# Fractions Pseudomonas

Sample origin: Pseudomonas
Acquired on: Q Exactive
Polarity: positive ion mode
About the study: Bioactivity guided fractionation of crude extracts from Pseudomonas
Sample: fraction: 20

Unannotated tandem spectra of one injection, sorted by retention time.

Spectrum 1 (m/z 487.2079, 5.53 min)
over 50%: 175.086 190.032 221.074. up to 15%: 91.054 100.021 129.070 165.091 187.086 193.122 222.157 233.153 249.185 250.188 251.191 267.141 279.062 310.953 469.064.

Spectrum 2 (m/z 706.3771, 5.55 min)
over 50%: 408.199 644.376. 15 to 50%: 190.032 425.341 602.366. up to 15%: 137.006 178.032 209.190 249.184 273.184 326.119 338.120 372.200 424.193 436.195 445.967 520.289 626.364.

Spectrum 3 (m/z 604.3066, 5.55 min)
over 50%: 396.163. 15 to 50%: 425.268 427.274. up to 15%: 120.044 137.005 173.060 190.032 201.091 244.146 260.165 277.126 362.174 409.164 410.163 426.272 586.189 586.280.

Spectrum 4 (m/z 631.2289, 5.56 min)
over 50%: 424.194 613.219 631.229. 15 to 50%: 190.032. up to 15%: 137.005 152.016 178.032 201.091 208.042 272.177 273.185 326.084 377.041 396.162 436.193 450.209 462.209 494.182.

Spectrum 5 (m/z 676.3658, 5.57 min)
over 50%: 378.206. 15 to 50%: 137.005 440.189. up to 15%: 308.129 406.200.

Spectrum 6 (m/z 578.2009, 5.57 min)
over 50%: 383.258 560.283. 15 to 50%: 178.032. up to 15%: 117.091 175.133 204.978 276.268 282.058 294.058 542.128 578.206.

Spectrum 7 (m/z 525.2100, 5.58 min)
over 50%: 275.200 525.209. 15 to 50%: 205.122 251.014 273.185 277.028 289.029. up to 15%: 131.086 149.060 163.075 175.112 189.091 191.107 203.107 249.186 274.006 280.971 333.205.

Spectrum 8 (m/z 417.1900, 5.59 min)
over 50%: 417.185. up to 15%: 178.032 179.035 250.005 251.012 263.014 264.020 287.007 289.029 296.963 297.966 399.135.

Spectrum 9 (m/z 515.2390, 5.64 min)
over 50%: 175.086 190.032 221.074. 15 to 50%: 219.059 221.054. up to 15%: 163.919 181.086 187.086 220.062 221.154 249.185 251.163 397.449 483.156 507.948.

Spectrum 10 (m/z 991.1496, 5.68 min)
over 50%: 605.161. 15 to 50%: 313.978 343.004 438.029 522.124 561.173. up to 15%: 94.065 309.019 311.962 324.994 327.027 420.022 452.008 502.096 520.113 582.290 606.166 715.531.

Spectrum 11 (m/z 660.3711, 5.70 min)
over 50%: 424.194. 15 to 50%: 190.032. up to 15%: 87.926 137.005 143.159 173.095 201.091 230.918 272.176 288.195 299.029 305.157 437.063.

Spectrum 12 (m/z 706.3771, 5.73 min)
over 50%: 425.341 644.375. 15 to 50%: 602.367. up to 15%: 99.985 178.032 190.032 317.690 408.199 451.318 670.351 682.693.

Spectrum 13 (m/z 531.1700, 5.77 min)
over 50%: 487.191 513.152. 15 to 50%: 263.014 265.010 485.157 531.163. up to 15%: 238.994 250.004 252.002 275.164 277.028 445.181 457.178 495.140.

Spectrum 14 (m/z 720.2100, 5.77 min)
over 50%: 676.216. 15 to 50%: 412.007 438.022. up to 15%: 424.008 425.015 522.118 542.131 622.226 640.239.

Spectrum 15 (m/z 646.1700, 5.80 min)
over 50%: 494.085 646.168. 15 to 50%: 424.007. up to 15%: 245.026 346.302 412.006 425.016 438.022 451.028 540.113 575.087.

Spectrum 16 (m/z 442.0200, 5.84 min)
over 50%: 426.993 442.017. up to 15%: 244.993 279.961 307.956 424.007 424.193.

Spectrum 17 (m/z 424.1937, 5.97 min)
over 50%: 424.193. 15 to 50%: 190.032 201.090. up to 15%: 120.044 137.006 187.075 188.083 189.091 221.061 230.063 269.784 271.169 272.177 288.194 305.156 354.721 390.208 396.201.

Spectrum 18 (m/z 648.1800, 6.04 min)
over 50%: 648.180. 15 to 50%: 412.007. up to 15%: 139.075 235.168 378.047 414.007 425.014 430.076 438.022 451.031 466.036 494.069 514.100 522.115 594.201 610.194 612.207 630.169.

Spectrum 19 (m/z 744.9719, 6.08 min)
over 50%: 493.939. 15 to 50%: 492.932 525.909 567.944 744.966. up to 15%: 82.044 100.021 122.019 202.246 488.930 491.940 524.906 526.917 597.047.

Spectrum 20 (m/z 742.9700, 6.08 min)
over 50%: 491.941. 15 to 50%: 100.021 490.934 522.905 523.915 565.948 742.971. up to 15%: 175.086 180.048 190.032 221.074 279.061 486.927 487.936 524.922.

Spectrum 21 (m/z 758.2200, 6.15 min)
over 50%: 299.061. 15 to 50%: 91.057 167.056 225.042 239.094 344.976 359.027. up to 15%: 149.045 221.083 281.051 283.030 285.010 342.999 355.069 384.954 415.035 429.089 644.439.

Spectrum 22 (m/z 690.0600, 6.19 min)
over 50%: 469.994. 15 to 50%: 175.086. up to 15%: 190.032 221.074 434.018.

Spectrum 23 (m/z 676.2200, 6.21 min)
over 50%: 676.215. 15 to 50%: 412.007 640.239. up to 15%: 97.029 167.106 378.044 391.054 424.006 425.014 430.077 438.023 451.029 494.071 522.115 534.048 542.128 622.230 658.204.

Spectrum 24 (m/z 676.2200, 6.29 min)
over 50%: 676.216. 15 to 50%: 412.007 640.239. up to 15%: 97.028 167.106 378.046 391.054 424.007 425.015 430.077 438.022 451.030 494.072 522.116 534.044 542.129 622.228 658.204.

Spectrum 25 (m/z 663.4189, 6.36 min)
over 50%: 663.418. up to 15%: 151.059 225.023 244.096 386.888 388.386 436.518 510.394 603.404 631.393.

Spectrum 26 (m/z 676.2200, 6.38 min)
over 50%: 676.216. 15 to 50%: 412.007 640.241. up to 15%: 135.955 172.990 213.020 280.183 378.046 425.015 430.075 438.021 451.028 494.076 500.549 522.117 542.130 554.928 622.229.

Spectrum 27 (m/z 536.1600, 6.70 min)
over 50%: 299.061. 15 to 50%: 167.055. up to 15%: 91.057 149.045 221.084 223.063 225.043 239.095 281.050 283.030 344.976 359.028 415.036 503.105.

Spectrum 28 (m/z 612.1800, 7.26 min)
over 50%: 91.057 285.008 355.070 357.067. 15 to 50%: 167.055 239.095 241.091 286.009 287.007 299.061 300.061 301.059 356.070 420.993. up to 15%: 221.084 240.096 303.020 346.974.

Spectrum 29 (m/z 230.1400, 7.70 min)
over 50%: 230.141. 15 to 50%: 148.087. up to 15%: 107.060 124.087 131.060 147.091 171.091 172.087 187.097 188.118 189.075 189.113 190.121 213.114 213.136.
